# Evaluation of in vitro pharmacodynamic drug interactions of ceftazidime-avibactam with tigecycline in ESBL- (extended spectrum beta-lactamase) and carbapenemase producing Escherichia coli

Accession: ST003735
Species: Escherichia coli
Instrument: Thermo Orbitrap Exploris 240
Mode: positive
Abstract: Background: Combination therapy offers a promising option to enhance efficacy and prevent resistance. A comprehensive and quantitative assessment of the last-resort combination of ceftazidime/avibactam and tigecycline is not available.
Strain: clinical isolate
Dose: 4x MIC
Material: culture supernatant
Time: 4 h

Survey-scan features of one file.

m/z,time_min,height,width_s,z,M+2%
746.3822,11.34,1.3e6,7,1,12
321.1920,11.34,7.8e5,15,2,-
472.2035,11.34,6.0e5,10,1,-
70.0650,11.36,4.4e6,9,-,-
641.3762,11.36,1.2e6,13,1,8
156.1494,11.36,5.1e5,13,-,-
384.1877,11.36,5.1e5,8,-,-
375.2350,11.37,1.0e6,8,1,-
255.1339,11.37,6.3e5,7,1,-
558.3241,11.39,2.6e6,7,1,5
104.0705,11.40,2.6e6,5,-,-
486.2920,11.40,1.7e6,9,1,-
241.0794,11.40,1.6e6,7,1,-
218.1135,11.40,1.5e6,6,1,-
74.0599,11.40,1.2e6,16,-,-
451.2297,11.40,6.2e5,8,-,-
90.0548,11.42,2.9e6,11,1,-
320.1450,11.42,6.6e5,9,1,-
374.1557,11.42,5.2e5,6,-,-
237.1345,11.43,5.9e5,9,-,-
156.0767,11.45,7.3e5,10,-,-
277.1269,11.45,5.6e5,12,-,-
256.1423,11.45,5.2e5,8,-,-
403.2298,11.47,4.3e6,7,1,-
440.2376,11.47,9.7e5,18,2,-
312.1665,11.47,6.7e5,10,1,-
600.2615,11.47,5.6e5,9,1,-
476.2824,11.48,5.0e6,7,1,4
356.1927,11.48,9.0e5,11,1,-
402.2457,11.48,7.2e5,12,-,-
376.1712,11.48,6.9e5,7,1,-
408.2220,11.48,6.2e5,8,2,-
278.1530,11.50,1.2e6,8,1,-
517.2248,11.50,7.9e5,9,1,-
472.2146,11.51,1.1e6,6,1,-
259.1289,11.51,7.4e5,8,-,-
601.7929,11.51,5.1e5,7,2,-
485.2351,11.53,1.3e6,13,1,-
440.1660,11.53,1.0e6,6,1,-
260.1392,11.53,6.6e5,12,-,-
